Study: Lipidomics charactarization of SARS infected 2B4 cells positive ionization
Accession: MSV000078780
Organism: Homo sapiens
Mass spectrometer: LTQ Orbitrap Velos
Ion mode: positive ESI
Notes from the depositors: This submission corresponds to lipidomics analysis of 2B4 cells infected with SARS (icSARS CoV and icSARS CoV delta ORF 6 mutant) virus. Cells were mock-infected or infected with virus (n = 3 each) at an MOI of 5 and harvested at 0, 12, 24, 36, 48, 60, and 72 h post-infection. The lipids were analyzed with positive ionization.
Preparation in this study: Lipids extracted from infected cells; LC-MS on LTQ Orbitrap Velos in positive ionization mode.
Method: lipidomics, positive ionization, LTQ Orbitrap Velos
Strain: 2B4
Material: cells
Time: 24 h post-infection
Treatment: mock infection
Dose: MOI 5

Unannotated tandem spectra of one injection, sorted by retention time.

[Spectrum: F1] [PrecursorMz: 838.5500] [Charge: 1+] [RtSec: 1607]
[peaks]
m/z 627.5978: 141
m/z 651.6071: 82
m/z 652.6356: 143
m/z 653.5987: 999
m/z 654.2526: 39
m/z 820.6312: 48

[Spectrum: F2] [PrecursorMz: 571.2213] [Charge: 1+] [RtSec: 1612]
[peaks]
m/z 197.1369: 207
m/z 339.9785: 119
m/z 514.3438: 56
m/z 515.3049: 117
m/z 535.3207: 25
m/z 552.3701: 68
m/z 553.5560: 217
m/z 554.2087: 999
m/z 562.8796: 41

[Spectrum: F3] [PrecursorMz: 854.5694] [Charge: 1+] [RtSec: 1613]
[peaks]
m/z 184.0000: 370
m/z 259.0983: 78
m/z 526.3228: 112
m/z 544.3318: 999
m/z 628.6487: 76
m/z 655.6094: 256
m/z 794.5471: 94
m/z 818.6334: 71
m/z 836.6232: 506
m/z 837.5276: 122

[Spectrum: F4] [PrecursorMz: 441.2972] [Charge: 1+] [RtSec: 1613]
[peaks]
m/z 167.1423: 100
m/z 233.1527: 128
m/z 255.1003: 182
m/z 273.1108: 368
m/z 311.1628: 986
m/z 329.1731: 612
m/z 339.2301: 114
m/z 367.2250: 308
m/z 385.2335: 307
m/z 441.2945: 999

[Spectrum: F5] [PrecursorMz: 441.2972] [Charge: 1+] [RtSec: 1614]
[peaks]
m/z 273.0722: 129
m/z 311.1262: 130
m/z 315.1467: 113
m/z 329.1468: 381
m/z 339.2325: 42
m/z 357.2194: 66
m/z 367.2097: 175
m/z 384.2807: 29
m/z 385.2081: 999
m/z 423.2986: 189

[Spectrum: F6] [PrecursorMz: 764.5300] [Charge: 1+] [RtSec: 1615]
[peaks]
m/z 184.0262: 52
m/z 577.5540: 141
m/z 578.5518: 188
m/z 579.5712: 999
m/z 623.5481: 39
m/z 746.5289: 127
m/z 747.5281: 22

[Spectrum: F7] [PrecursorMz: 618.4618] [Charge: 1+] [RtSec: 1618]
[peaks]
m/z 265.1898: 294
m/z 279.3048: 355
m/z 342.3336: 236
m/z 343.2921: 213
m/z 531.3865: 268
m/z 543.5165: 132
m/z 562.3597: 136
m/z 583.4691: 121
m/z 600.4249: 999
m/z 601.5213: 440

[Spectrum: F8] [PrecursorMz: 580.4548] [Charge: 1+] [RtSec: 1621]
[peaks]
m/z 270.2389: 999
m/z 271.1213: 23
m/z 281.0899: 23
m/z 337.1860: 92
m/z 524.4196: 24
m/z 547.4931: 31
m/z 562.4796: 308

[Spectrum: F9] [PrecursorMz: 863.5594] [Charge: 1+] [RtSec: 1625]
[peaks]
m/z 510.4805: 311
m/z 511.4141: 388
m/z 603.6273: 252
m/z 649.5950: 140
m/z 652.5627: 504
m/z 678.5732: 695
m/z 819.7346: 113
m/z 827.6608: 131
m/z 834.5892: 120
m/z 845.6567: 999

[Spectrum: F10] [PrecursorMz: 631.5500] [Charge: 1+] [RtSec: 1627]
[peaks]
m/z 163.0936: 188
m/z 267.2067: 215
m/z 289.1960: 222
m/z 290.2062: 239
m/z 342.2722: 189
m/z 345.2422: 719
m/z 346.2429: 999
m/z 347.2440: 230
m/z 556.5341: 225
m/z 631.5415: 785

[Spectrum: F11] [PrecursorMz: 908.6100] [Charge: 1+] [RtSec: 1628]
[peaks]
m/z 628.5943: 174
m/z 647.5811: 178
m/z 648.5380: 923
m/z 650.6331: 541
m/z 712.6661: 257
m/z 872.6413: 239
m/z 873.5515: 242
m/z 879.6340: 855
m/z 890.5945: 999
m/z 891.4672: 276

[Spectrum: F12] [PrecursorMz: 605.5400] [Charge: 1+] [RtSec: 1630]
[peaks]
m/z 247.1963: 205
m/z 265.2165: 999
m/z 266.1967: 331
m/z 267.2240: 424
m/z 319.2456: 216
m/z 320.2497: 270
m/z 321.2517: 262
m/z 341.3060: 261
m/z 342.2925: 355
m/z 587.4470: 308

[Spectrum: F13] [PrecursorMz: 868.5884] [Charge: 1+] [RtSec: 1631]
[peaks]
m/z 183.9756: 112
m/z 454.3206: 119
m/z 544.3362: 69
m/z 564.2709: 82
m/z 627.5179: 62
m/z 683.6399: 122
m/z 770.6240: 68
m/z 832.6013: 93
m/z 850.5907: 999
m/z 851.6116: 94

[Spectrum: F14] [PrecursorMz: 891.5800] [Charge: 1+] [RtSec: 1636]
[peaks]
m/z 539.3532: 86
m/z 567.3764: 57
m/z 629.5447: 199
m/z 630.5556: 330
m/z 631.5652: 999
m/z 649.5236: 52
m/z 831.6816: 81
m/z 862.6084: 143
m/z 873.5685: 555
m/z 874.6672: 114

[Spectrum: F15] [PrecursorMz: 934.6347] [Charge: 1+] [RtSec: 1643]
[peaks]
m/z 527.2840: 88
m/z 637.3089: 64
m/z 693.3189: 292
m/z 731.4389: 283
m/z 749.3721: 999
m/z 787.4920: 130
m/z 805.4041: 234
m/z 843.6416: 84
m/z 861.4789: 63
m/z 899.6196: 126

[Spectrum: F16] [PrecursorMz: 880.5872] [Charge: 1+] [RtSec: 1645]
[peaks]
m/z 184.0579: 190
m/z 570.4447: 414
m/z 579.6111: 129
m/z 621.5765: 147
m/z 793.5208: 136
m/z 820.6615: 81
m/z 844.6839: 160
m/z 845.6257: 162
m/z 862.5652: 999
m/z 863.6129: 249

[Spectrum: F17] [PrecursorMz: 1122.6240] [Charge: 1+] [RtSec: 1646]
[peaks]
m/z 289.1364: 123
m/z 573.3430: 168
m/z 741.4177: 72
m/z 759.4173: 87
m/z 857.4966: 999
m/z 858.1321: 34
m/z 909.5955: 72
m/z 989.5849: 131
m/z 1007.5629: 71
m/z 1105.7249: 185

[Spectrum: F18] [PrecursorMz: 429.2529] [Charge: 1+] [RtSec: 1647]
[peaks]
m/z 317.1256: 32
m/z 340.9878: 83
m/z 373.1805: 999
m/z 411.2878: 74

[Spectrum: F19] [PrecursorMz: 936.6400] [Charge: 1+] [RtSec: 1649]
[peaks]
m/z 676.5348: 322
m/z 694.4136: 212
m/z 695.4526: 264
m/z 733.4924: 263
m/z 750.4726: 553
m/z 751.4200: 999
m/z 789.4865: 154
m/z 806.6074: 145
m/z 807.4886: 173
m/z 901.6873: 209

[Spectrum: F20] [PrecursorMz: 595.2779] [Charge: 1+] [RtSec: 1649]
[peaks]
m/z 184.0274: 36
m/z 239.1892: 385
m/z 322.0014: 280
m/z 538.4274: 48
m/z 539.3491: 44
m/z 577.4308: 155
m/z 578.2657: 999
m/z 578.8781: 32

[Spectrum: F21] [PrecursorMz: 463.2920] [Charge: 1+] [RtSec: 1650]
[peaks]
m/z 327.2277: 184
m/z 345.2377: 26
m/z 363.2042: 843
m/z 397.3054: 43
m/z 409.3056: 59
m/z 427.3161: 843
m/z 433.2822: 74
m/z 445.2817: 33
m/z 463.2921: 999

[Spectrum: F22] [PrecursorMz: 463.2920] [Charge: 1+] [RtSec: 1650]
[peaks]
m/z 196.9805: 40
m/z 363.2065: 686
m/z 407.2551: 85
m/z 427.3282: 999
m/z 433.2538: 92
m/z 445.3375: 195
m/z 446.2574: 23

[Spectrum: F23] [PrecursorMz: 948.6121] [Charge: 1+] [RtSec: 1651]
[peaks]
m/z 545.3898: 103
m/z 629.5502: 132
m/z 763.4166: 209
m/z 801.4650: 268
m/z 819.4603: 999
m/z 857.4948: 190
m/z 875.5788: 339
m/z 913.6804: 201
m/z 930.6600: 249
m/z 931.6227: 226

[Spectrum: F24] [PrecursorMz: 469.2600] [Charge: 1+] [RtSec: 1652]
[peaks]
m/z 363.2045: 103
m/z 397.3059: 98
m/z 399.1808: 246
m/z 433.2824: 850
m/z 469.2588: 999

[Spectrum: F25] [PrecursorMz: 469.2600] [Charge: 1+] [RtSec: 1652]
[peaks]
m/z 316.3207: 22
m/z 399.1806: 452
m/z 413.2394: 97
m/z 433.2946: 999
m/z 451.3313: 93
m/z 452.3449: 33
m/z 469.2660: 227

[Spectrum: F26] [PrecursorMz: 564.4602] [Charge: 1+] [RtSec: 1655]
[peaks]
m/z 249.0729: 32
m/z 270.2471: 999
m/z 321.1735: 268
m/z 332.2780: 27
m/z 382.2736: 39
m/z 398.1791: 34
m/z 458.2195: 90
m/z 508.4319: 51
m/z 546.4770: 667
m/z 547.4420: 84

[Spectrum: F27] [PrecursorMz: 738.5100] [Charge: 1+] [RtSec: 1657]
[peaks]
m/z 184.0726: 999
m/z 185.0762: 241
m/z 186.0770: 120

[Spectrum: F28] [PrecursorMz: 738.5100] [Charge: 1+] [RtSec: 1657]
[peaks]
m/z 184.0183: 999
m/z 185.0038: 310
m/z 186.0138: 108
m/z 378.1903: 50
m/z 553.4613: 32
m/z 597.4633: 92
m/z 682.4101: 110
m/z 703.5134: 33
m/z 720.5097: 118
m/z 721.5087: 233

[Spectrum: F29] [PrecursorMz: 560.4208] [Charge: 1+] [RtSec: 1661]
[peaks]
m/z 251.1613: 110
m/z 301.1516: 94
m/z 417.1891: 148
m/z 500.4066: 165
m/z 501.4035: 110
m/z 504.3351: 811
m/z 514.4277: 159
m/z 524.4390: 114
m/z 542.4074: 999
m/z 543.3522: 440

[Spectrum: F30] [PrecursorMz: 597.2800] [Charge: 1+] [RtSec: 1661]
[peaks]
m/z 239.2084: 189
m/z 240.2939: 76
m/z 241.2942: 66
m/z 322.0138: 76
m/z 323.0648: 67
m/z 324.0014: 135
m/z 541.4218: 105
m/z 551.5043: 65
m/z 579.2431: 175
m/z 580.2650: 999

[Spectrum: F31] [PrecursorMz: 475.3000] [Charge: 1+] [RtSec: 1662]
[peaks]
m/z 251.0461: 60
m/z 305.1280: 30
m/z 306.1332: 89
m/z 307.1094: 361
m/z 361.1936: 89
m/z 362.1946: 723
m/z 363.1975: 999
m/z 418.2594: 80
m/z 419.2225: 157
m/z 419.2664: 301

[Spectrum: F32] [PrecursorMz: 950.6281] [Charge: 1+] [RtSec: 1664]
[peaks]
m/z 597.2252: 68
m/z 653.2756: 276
m/z 691.4819: 85
m/z 709.3267: 848
m/z 747.5186: 214
m/z 765.3819: 999
m/z 803.4855: 110
m/z 821.4388: 244
m/z 859.6462: 65
m/z 932.6953: 39

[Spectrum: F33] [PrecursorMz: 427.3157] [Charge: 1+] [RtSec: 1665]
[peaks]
m/z 315.2332: 22
m/z 327.2105: 999
m/z 328.2460: 34
m/z 345.2167: 69
m/z 371.2346: 161
m/z 381.2949: 22
m/z 397.3137: 123
m/z 409.2993: 270
m/z 410.3177: 48
m/z 427.3203: 815

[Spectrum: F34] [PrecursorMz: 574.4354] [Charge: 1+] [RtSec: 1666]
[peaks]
m/z 102.1273: 999
m/z 137.0584: 45
m/z 165.0905: 76
m/z 181.0861: 45
m/z 184.0735: 69
m/z 270.2778: 73
m/z 298.3095: 90
m/z 319.1517: 184
m/z 335.6723: 39
m/z 500.4141: 44

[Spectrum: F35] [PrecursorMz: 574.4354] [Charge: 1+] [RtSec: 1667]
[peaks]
m/z 319.1326: 646
m/z 375.2074: 332
m/z 427.3095: 212
m/z 455.2827: 143
m/z 517.2752: 144
m/z 518.3348: 910
m/z 538.3657: 146
m/z 539.4489: 150
m/z 556.4355: 999
m/z 557.4211: 451

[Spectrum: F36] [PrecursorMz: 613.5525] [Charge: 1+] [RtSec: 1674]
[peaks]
m/z 203.1009: 334
m/z 253.1985: 112
m/z 269.1563: 999
m/z 271.1678: 135
m/z 287.1660: 250
m/z 309.2382: 220
m/z 327.2154: 548
m/z 381.2638: 139
m/z 557.3109: 254
m/z 595.3664: 188

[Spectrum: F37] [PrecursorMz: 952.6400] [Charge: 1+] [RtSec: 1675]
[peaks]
m/z 654.3222: 166
m/z 655.2942: 229
m/z 692.4362: 150
m/z 709.3458: 137
m/z 710.3741: 523
m/z 711.3440: 748
m/z 749.5182: 212
m/z 766.4531: 534
m/z 767.4138: 999
m/z 823.4824: 181

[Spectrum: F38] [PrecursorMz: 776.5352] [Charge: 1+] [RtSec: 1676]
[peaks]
m/z 183.9873: 53
m/z 577.5311: 419
m/z 591.5294: 999
m/z 592.3304: 42
m/z 758.5644: 424

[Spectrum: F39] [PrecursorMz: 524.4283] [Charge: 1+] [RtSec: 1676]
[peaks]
m/z 184.0375: 32
m/z 270.2311: 999
m/z 271.2438: 35
m/z 281.1505: 29
m/z 485.3985: 23
m/z 506.4030: 286
m/z 507.4016: 50

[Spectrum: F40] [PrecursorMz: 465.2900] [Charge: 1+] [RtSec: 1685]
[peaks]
m/z 226.2519: 12
m/z 363.2040: 20
m/z 364.2073: 67
m/z 365.2015: 228
m/z 427.3164: 142
m/z 428.3196: 57
m/z 429.3222: 20
m/z 435.2798: 26
m/z 447.2798: 18
m/z 465.2906: 999

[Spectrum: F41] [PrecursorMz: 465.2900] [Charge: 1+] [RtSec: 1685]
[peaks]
m/z 363.2734: 56
m/z 364.2093: 143
m/z 365.1912: 999
m/z 409.2636: 233
m/z 427.3078: 666
m/z 428.3314: 125
m/z 429.3225: 106
m/z 435.3042: 130
m/z 446.4053: 52
m/z 447.3239: 325

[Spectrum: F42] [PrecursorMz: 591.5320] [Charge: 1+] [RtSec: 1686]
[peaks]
m/z 251.1855: 102
m/z 253.1696: 121
m/z 265.1761: 290
m/z 279.1958: 69
m/z 321.2410: 70
m/z 517.4904: 99
m/z 535.3067: 279
m/z 573.4020: 132
m/z 574.3743: 147
m/z 591.5236: 999

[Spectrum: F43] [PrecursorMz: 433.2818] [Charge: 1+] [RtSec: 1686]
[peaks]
m/z 98.9839: 18
m/z 315.2278: 29
m/z 321.1239: 64
m/z 327.2274: 33
m/z 351.2045: 32
m/z 363.2043: 186
m/z 377.1859: 90
m/z 377.2575: 18
m/z 397.3058: 389
m/z 433.2822: 999

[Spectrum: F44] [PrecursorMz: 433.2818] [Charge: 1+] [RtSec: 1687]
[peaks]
m/z 320.9147: 58
m/z 322.9017: 38
m/z 351.2012: 55
m/z 363.1974: 557
m/z 376.4467: 31
m/z 377.1839: 999
m/z 397.2986: 624
m/z 415.3066: 168
m/z 416.2270: 59
m/z 433.2860: 487

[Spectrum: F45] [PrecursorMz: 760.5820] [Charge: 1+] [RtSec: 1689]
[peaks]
m/z 184.0265: 999
m/z 184.8155: 43
m/z 504.3699: 29
m/z 522.3788: 208
m/z 575.5276: 53
m/z 603.6550: 34
m/z 606.6693: 22
m/z 742.5868: 115
m/z 743.5162: 23

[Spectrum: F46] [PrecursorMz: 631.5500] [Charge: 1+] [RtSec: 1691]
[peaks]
m/z 271.2173: 73
m/z 272.2150: 73
m/z 293.2523: 39
m/z 341.2923: 724
m/z 342.2830: 999
m/z 343.2827: 310
m/z 345.2540: 88
m/z 346.2650: 134
m/z 575.3901: 45
m/z 613.4904: 41

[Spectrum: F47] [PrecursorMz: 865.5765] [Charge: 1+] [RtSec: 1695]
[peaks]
m/z 184.0390: 113
m/z 605.6608: 206
m/z 647.5547: 89
m/z 652.6227: 130
m/z 654.5904: 492
m/z 680.5997: 751
m/z 829.6793: 155
m/z 846.9449: 87
m/z 847.6261: 999
m/z 848.5492: 145

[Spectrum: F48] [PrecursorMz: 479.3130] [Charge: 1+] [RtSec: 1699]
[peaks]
m/z 423.2509: 999
m/z 424.2377: 104
m/z 433.2194: 31
m/z 443.4295: 28
m/z 461.2830: 166

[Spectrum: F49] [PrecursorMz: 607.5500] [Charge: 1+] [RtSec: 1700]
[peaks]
m/z 248.1944: 96
m/z 265.1969: 451
m/z 266.2115: 461
m/z 267.2249: 267
m/z 268.2202: 187
m/z 321.2592: 101
m/z 322.2493: 135
m/z 532.5451: 128
m/z 589.4737: 430
m/z 607.5424: 999

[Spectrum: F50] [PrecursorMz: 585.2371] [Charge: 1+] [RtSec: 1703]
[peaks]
m/z 211.1079: 239
m/z 339.9701: 160
m/z 529.3737: 22
m/z 566.7180: 28
m/z 568.1533: 999

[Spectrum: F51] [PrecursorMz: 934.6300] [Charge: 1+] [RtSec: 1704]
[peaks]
m/z 527.3965: 86
m/z 674.5500: 83
m/z 693.3116: 317
m/z 731.4893: 219
m/z 749.3953: 999
m/z 787.5477: 96
m/z 805.3846: 285
m/z 843.6548: 68
m/z 899.6707: 102
m/z 916.6425: 155

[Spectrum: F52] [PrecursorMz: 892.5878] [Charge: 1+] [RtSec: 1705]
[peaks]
m/z 501.1918: 311
m/z 557.2529: 318
m/z 651.2342: 274
m/z 689.3949: 259
m/z 707.3377: 825
m/z 745.4677: 507
m/z 763.3972: 999
m/z 801.5371: 255
m/z 819.4517: 466
m/z 857.5795: 143

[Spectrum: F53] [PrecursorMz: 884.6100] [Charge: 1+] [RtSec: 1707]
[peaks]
m/z 184.0411: 199
m/z 283.0508: 96
m/z 508.3669: 96
m/z 624.4909: 209
m/z 625.4677: 89
m/z 628.5767: 91
m/z 671.5242: 86
m/z 848.7008: 131
m/z 866.5684: 999
m/z 867.5000: 277

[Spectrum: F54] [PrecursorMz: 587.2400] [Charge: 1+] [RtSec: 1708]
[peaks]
m/z 211.1684: 131
m/z 212.2305: 60
m/z 213.1670: 38
m/z 340.1328: 28
m/z 341.0822: 28
m/z 341.9569: 103
m/z 531.4150: 22
m/z 568.5247: 22
m/z 570.1440: 999

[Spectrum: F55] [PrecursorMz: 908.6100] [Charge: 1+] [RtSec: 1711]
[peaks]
m/z 283.0291: 321
m/z 563.5848: 127
m/z 570.2961: 296
m/z 648.5532: 914
m/z 650.5964: 283
m/z 852.6086: 133
m/z 872.7272: 149
m/z 879.4756: 540
m/z 890.6129: 999
m/z 891.6257: 280

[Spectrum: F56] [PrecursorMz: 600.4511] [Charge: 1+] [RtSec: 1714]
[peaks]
m/z 263.1521: 105
m/z 270.3014: 65
m/z 313.2685: 966
m/z 314.2351: 828
m/z 387.2722: 63
m/z 488.3777: 67
m/z 543.3738: 105
m/z 544.3748: 999
m/z 582.3524: 278
m/z 583.4722: 311

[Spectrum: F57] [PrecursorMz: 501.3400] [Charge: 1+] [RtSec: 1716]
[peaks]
m/z 191.1423: 168
m/z 255.1137: 23
m/z 388.2099: 86
m/z 389.2132: 150
m/z 401.1774: 33
m/z 444.2723: 285
m/z 445.2761: 999
m/z 463.2945: 24
m/z 465.2884: 41

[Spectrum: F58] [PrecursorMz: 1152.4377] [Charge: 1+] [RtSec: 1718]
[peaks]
m/z 286.2834: 227
m/z 606.5482: 246
m/z 654.5141: 176
m/z 934.7440: 230
m/z 1043.6155: 177
m/z 1092.2528: 248
m/z 1096.6271: 263
m/z 1133.8326: 999
m/z 1134.6600: 517
m/z 1135.8467: 254

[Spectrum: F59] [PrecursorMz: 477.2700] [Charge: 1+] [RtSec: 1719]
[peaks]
m/z 210.9974: 47
m/z 279.1956: 69
m/z 341.3514: 89
m/z 365.1530: 73
m/z 419.2321: 58
m/z 420.2618: 199
m/z 421.2654: 999
m/z 449.3940: 63
m/z 459.3527: 421
m/z 460.2343: 217

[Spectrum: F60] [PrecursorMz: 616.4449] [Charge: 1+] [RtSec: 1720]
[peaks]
m/z 328.2423: 134
m/z 341.2380: 610
m/z 342.2525: 337
m/z 453.3198: 130
m/z 560.2998: 642
m/z 581.3839: 375
m/z 598.3239: 999
m/z 599.3761: 948
m/z 607.5987: 387
m/z 616.4467: 393

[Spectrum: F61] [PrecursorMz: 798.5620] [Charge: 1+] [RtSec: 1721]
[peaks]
m/z 184.0074: 305
m/z 407.2836: 72
m/z 526.3776: 96
m/z 544.3516: 211
m/z 578.3679: 71
m/z 599.5219: 171
m/z 613.5468: 465
m/z 657.5450: 93
m/z 762.5782: 75
m/z 780.5820: 999

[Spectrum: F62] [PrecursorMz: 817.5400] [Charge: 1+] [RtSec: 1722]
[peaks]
m/z 97.9958: 41
m/z 156.9884: 40
m/z 184.0725: 999
m/z 185.0760: 112
m/z 207.1743: 43
m/z 216.0664: 44
m/z 385.1489: 41
m/z 504.7528: 42
m/z 606.5466: 116
m/z 632.5567: 77

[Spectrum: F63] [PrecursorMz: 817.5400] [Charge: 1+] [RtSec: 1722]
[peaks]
m/z 184.0793: 134
m/z 564.3157: 58
m/z 605.7416: 109
m/z 606.5910: 523
m/z 630.5709: 243
m/z 631.6071: 183
m/z 632.5742: 999
m/z 782.5740: 73
m/z 799.5513: 276
m/z 800.5723: 60

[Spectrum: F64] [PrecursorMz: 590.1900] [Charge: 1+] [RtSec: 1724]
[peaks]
m/z 307.2400: 62
m/z 442.2610: 86
m/z 449.4857: 103
m/z 520.3079: 118
m/z 530.3894: 120
m/z 533.4294: 77
m/z 534.4152: 114
m/z 571.4609: 179
m/z 572.5327: 519
m/z 573.4207: 999

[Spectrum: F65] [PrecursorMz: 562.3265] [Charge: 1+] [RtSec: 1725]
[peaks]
m/z 150.0906: 492
m/z 173.1190: 449
m/z 178.0847: 605
m/z 188.1432: 857
m/z 206.1658: 444
m/z 255.1140: 653
m/z 270.2775: 722
m/z 503.3472: 999
m/z 506.2930: 343
m/z 506.3807: 331

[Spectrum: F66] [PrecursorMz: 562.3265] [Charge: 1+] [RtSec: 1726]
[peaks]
m/z 206.0963: 240
m/z 224.1175: 133
m/z 252.1125: 470
m/z 255.0734: 242
m/z 311.1483: 279
m/z 328.1478: 585
m/z 503.3552: 180
m/z 506.3018: 693
m/z 516.3561: 999
m/z 544.4499: 454

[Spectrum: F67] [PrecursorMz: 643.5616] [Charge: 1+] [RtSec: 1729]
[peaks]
m/z 191.0751: 153
m/z 267.1860: 193
m/z 285.1940: 304
m/z 341.2392: 599
m/z 359.2480: 791
m/z 520.3303: 329
m/z 587.3594: 241
m/z 625.4627: 225
m/z 626.4367: 335
m/z 643.5708: 999

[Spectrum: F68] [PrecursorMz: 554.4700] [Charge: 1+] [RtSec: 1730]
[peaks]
m/z 195.1372: 29
m/z 196.1406: 22
m/z 270.2787: 8
m/z 282.1774: 8
m/z 298.3094: 55
m/z 299.3127: 65
m/z 300.3159: 33
m/z 535.4526: 26
m/z 536.4567: 126
m/z 554.4674: 999

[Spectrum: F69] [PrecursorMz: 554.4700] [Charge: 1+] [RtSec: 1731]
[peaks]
m/z 270.2373: 35
m/z 282.1388: 32
m/z 298.2716: 189
m/z 299.2858: 211
m/z 300.2990: 106
m/z 344.3052: 34
m/z 498.3967: 140
m/z 535.4827: 388
m/z 536.4770: 999
m/z 537.5267: 40

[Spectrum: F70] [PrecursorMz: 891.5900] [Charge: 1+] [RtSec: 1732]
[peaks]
m/z 507.3410: 155
m/z 539.2742: 305
m/z 631.5962: 900
m/z 706.5757: 348
m/z 831.6002: 192
m/z 845.6790: 154
m/z 856.5888: 173
m/z 862.7310: 255
m/z 873.5905: 999
m/z 874.5461: 315

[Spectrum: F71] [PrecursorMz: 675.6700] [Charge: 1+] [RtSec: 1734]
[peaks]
m/z 184.0726: 999
m/z 185.0762: 286
m/z 186.0771: 114

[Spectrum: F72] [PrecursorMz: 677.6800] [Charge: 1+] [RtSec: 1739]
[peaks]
m/z 184.0101: 267
m/z 185.0228: 43
m/z 321.3178: 54
m/z 338.3218: 520
m/z 339.3145: 999
m/z 340.2986: 582
m/z 617.5253: 55
m/z 621.3998: 142
m/z 659.4999: 70
m/z 660.5324: 103

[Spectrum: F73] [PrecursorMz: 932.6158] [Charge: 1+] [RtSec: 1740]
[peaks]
m/z 286.9812: 495
m/z 525.3401: 418
m/z 672.5847: 153
m/z 673.5395: 206
m/z 691.3548: 465
m/z 747.4083: 537
m/z 791.6157: 149
m/z 876.7312: 230
m/z 914.6434: 999
m/z 915.5906: 284

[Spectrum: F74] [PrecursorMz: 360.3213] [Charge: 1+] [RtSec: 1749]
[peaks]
m/z 240.1535: 15
m/z 288.3491: 16
m/z 304.1979: 164
m/z 314.1965: 16
m/z 316.2353: 13
m/z 324.2655: 18
m/z 325.1810: 34
m/z 342.2814: 163
m/z 343.2567: 66
m/z 360.3217: 999

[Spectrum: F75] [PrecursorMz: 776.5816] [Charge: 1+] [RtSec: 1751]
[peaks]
m/z 184.0265: 657
m/z 577.5348: 195
m/z 591.5473: 742
m/z 758.5773: 999
m/z 759.7224: 24

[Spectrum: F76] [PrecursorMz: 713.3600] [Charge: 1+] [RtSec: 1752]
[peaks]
m/z 298.2827: 43
m/z 577.5253: 43
m/z 578.4653: 428
m/z 579.4731: 942
m/z 650.2678: 143
m/z 657.4184: 99
m/z 683.5247: 56
m/z 694.9045: 58
m/z 695.6890: 234
m/z 696.3508: 999

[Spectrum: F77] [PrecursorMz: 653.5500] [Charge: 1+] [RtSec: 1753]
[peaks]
m/z 341.2638: 76
m/z 369.2537: 46
m/z 533.3396: 27
m/z 541.2811: 107
m/z 542.2572: 21
m/z 597.3325: 999
m/z 598.3041: 172
m/z 635.5027: 44
m/z 653.5541: 66

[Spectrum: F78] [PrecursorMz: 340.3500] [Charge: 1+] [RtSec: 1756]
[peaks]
m/z 227.1745: 27
m/z 241.2213: 34
m/z 255.2271: 33
m/z 269.2386: 35
m/z 283.2444: 32
m/z 304.2828: 527
m/z 305.2804: 114
m/z 321.3691: 30
m/z 322.3054: 999
m/z 323.2859: 213

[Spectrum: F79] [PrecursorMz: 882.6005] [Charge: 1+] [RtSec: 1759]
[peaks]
m/z 184.0670: 233
m/z 544.3845: 792
m/z 621.5647: 179
m/z 622.5326: 687
m/z 683.5767: 139
m/z 795.5413: 305
m/z 846.6927: 127
m/z 863.9908: 208
m/z 864.6940: 999
m/z 865.6989: 276

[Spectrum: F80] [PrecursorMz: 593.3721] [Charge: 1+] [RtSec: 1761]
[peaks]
m/z 298.3351: 425
m/z 299.3422: 126
m/z 519.2744: 218
m/z 536.3839: 141
m/z 537.3427: 999
m/z 547.5146: 304
m/z 574.5431: 193
m/z 575.4988: 927
m/z 576.3852: 155
m/z 585.0849: 270

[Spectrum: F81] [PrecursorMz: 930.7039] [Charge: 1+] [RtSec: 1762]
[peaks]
m/z 631.8630: 145
m/z 659.4951: 378
m/z 670.5668: 260
m/z 690.7744: 145
m/z 870.7812: 194
m/z 874.8227: 178
m/z 882.6448: 140
m/z 884.7155: 141
m/z 912.6872: 999
m/z 913.7678: 195

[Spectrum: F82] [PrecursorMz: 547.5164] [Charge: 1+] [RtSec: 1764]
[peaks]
m/z 210.1409: 999
m/z 227.1364: 319
m/z 505.3063: 22
m/z 512.4922: 37
m/z 529.5520: 45
m/z 530.4866: 794
m/z 531.2980: 30

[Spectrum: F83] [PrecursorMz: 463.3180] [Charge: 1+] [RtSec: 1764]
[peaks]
m/z 245.0350: 104
m/z 295.1313: 21
m/z 301.0973: 303
m/z 351.1936: 999
m/z 407.1746: 123
m/z 407.2563: 53

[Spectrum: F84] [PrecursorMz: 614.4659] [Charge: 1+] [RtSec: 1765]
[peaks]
m/z 269.1910: 210
m/z 270.2513: 139
m/z 327.2617: 515
m/z 328.2780: 286
m/z 481.3067: 261
m/z 558.3483: 363
m/z 579.4407: 243
m/z 595.8543: 289
m/z 596.5591: 746
m/z 597.4148: 999

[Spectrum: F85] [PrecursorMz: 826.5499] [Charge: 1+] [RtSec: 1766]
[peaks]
m/z 95.0853: 49
m/z 102.0546: 88
m/z 109.1008: 28
m/z 119.0853: 41
m/z 133.1008: 31
m/z 184.0727: 999
m/z 185.0764: 34
m/z 203.1787: 47
m/z 341.3035: 277
m/z 627.5323: 131

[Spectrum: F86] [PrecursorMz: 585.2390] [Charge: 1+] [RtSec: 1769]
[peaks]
m/z 211.1557: 217
m/z 298.2566: 21
m/z 339.9862: 140
m/z 529.3629: 126
m/z 566.6885: 39
m/z 568.1506: 999

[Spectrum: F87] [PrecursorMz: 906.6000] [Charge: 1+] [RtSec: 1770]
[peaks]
m/z 283.1161: 134
m/z 646.5900: 842
m/z 651.5347: 123
m/z 846.6611: 126
m/z 847.7915: 191
m/z 870.5189: 176
m/z 871.5219: 207
m/z 877.3761: 187
m/z 888.6249: 999
m/z 889.6140: 405

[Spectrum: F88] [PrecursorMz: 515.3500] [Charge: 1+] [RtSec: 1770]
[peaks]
m/z 333.2389: 115
m/z 346.1628: 128
m/z 347.1663: 124
m/z 363.2467: 87
m/z 402.2256: 416
m/z 403.2300: 599
m/z 415.3155: 195
m/z 433.3250: 145
m/z 458.2888: 270
m/z 459.2914: 999

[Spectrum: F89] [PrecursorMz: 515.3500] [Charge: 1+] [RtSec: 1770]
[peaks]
m/z 457.3628: 139
m/z 458.3152: 999
m/z 459.2458: 733
m/z 459.9704: 30

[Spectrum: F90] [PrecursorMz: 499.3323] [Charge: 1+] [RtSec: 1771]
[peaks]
m/z 331.1442: 59
m/z 387.2064: 538
m/z 443.2687: 999
m/z 499.3311: 728

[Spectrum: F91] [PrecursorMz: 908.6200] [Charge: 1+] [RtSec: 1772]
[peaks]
m/z 283.0655: 132
m/z 570.3152: 169
m/z 626.6192: 161
m/z 647.6158: 123
m/z 648.5361: 999
m/z 650.5491: 187
m/z 873.6835: 198
m/z 879.6707: 113
m/z 890.7076: 728
m/z 891.8244: 268

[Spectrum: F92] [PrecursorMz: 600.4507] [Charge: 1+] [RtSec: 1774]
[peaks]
m/z 269.2899: 70
m/z 270.2165: 120
m/z 313.2546: 999
m/z 314.2284: 977
m/z 362.3016: 103
m/z 513.4092: 272
m/z 544.3874: 182
m/z 572.4254: 56
m/z 582.3457: 423
m/z 583.4227: 312

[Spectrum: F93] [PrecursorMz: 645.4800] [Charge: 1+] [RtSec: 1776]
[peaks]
m/z 132.1228: 474
m/z 133.0551: 142
m/z 184.0050: 405
m/z 341.2666: 173
m/z 342.3573: 147
m/z 360.3011: 174
m/z 475.4019: 176
m/z 589.3997: 351
m/z 627.5088: 999
m/z 628.4803: 306

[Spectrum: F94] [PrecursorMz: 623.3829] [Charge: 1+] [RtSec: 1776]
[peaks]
m/z 184.0728: 382
m/z 185.0765: 44
m/z 399.1341: 107
m/z 455.1964: 561
m/z 511.2592: 999
m/z 567.3215: 274
m/z 623.3837: 39

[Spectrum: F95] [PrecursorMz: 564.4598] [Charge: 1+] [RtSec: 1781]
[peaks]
m/z 265.0832: 82
m/z 270.2231: 999
m/z 270.8413: 51
m/z 316.2932: 140
m/z 332.2716: 41
m/z 423.3546: 35
m/z 508.3919: 302
m/z 546.4360: 295
m/z 547.3619: 32
m/z 564.4650: 795

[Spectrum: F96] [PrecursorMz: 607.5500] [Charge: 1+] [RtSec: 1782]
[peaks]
m/z 247.2014: 215
m/z 265.2166: 966
m/z 266.2121: 999
m/z 267.2292: 543
m/z 268.2370: 383
m/z 321.2560: 207
m/z 322.2394: 264
m/z 532.5349: 262
m/z 551.3698: 491
m/z 589.4759: 221

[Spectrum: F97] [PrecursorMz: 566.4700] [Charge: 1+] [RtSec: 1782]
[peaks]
m/z 270.2780: 40
m/z 271.2813: 37
m/z 272.2836: 10
m/z 295.1895: 53
m/z 298.3094: 111
m/z 316.3195: 15
m/z 338.2313: 28
m/z 356.2415: 40
m/z 548.4653: 254
m/z 566.4753: 999

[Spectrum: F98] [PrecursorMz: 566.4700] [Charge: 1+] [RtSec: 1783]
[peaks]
m/z 270.2444: 57
m/z 271.2512: 62
m/z 272.2480: 26
m/z 295.1543: 39
m/z 298.2631: 172
m/z 316.3004: 31
m/z 356.2287: 43
m/z 510.3926: 38
m/z 548.4824: 999
m/z 549.4257: 57

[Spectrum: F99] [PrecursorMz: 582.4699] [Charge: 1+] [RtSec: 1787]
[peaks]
m/z 298.2827: 662
m/z 316.2914: 569
m/z 342.2567: 38
m/z 354.3509: 39
m/z 372.2930: 999
m/z 373.2998: 587
m/z 456.3039: 49
m/z 526.3055: 85
m/z 564.4851: 667
m/z 565.4422: 64

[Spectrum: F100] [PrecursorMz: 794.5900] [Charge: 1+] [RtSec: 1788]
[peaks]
m/z 183.9961: 947
m/z 408.2649: 310
m/z 521.4763: 201
m/z 523.4713: 512
m/z 549.5185: 248
m/z 607.5946: 571
m/z 608.5876: 318
m/z 609.5656: 999
m/z 653.5600: 296
m/z 776.5898: 885
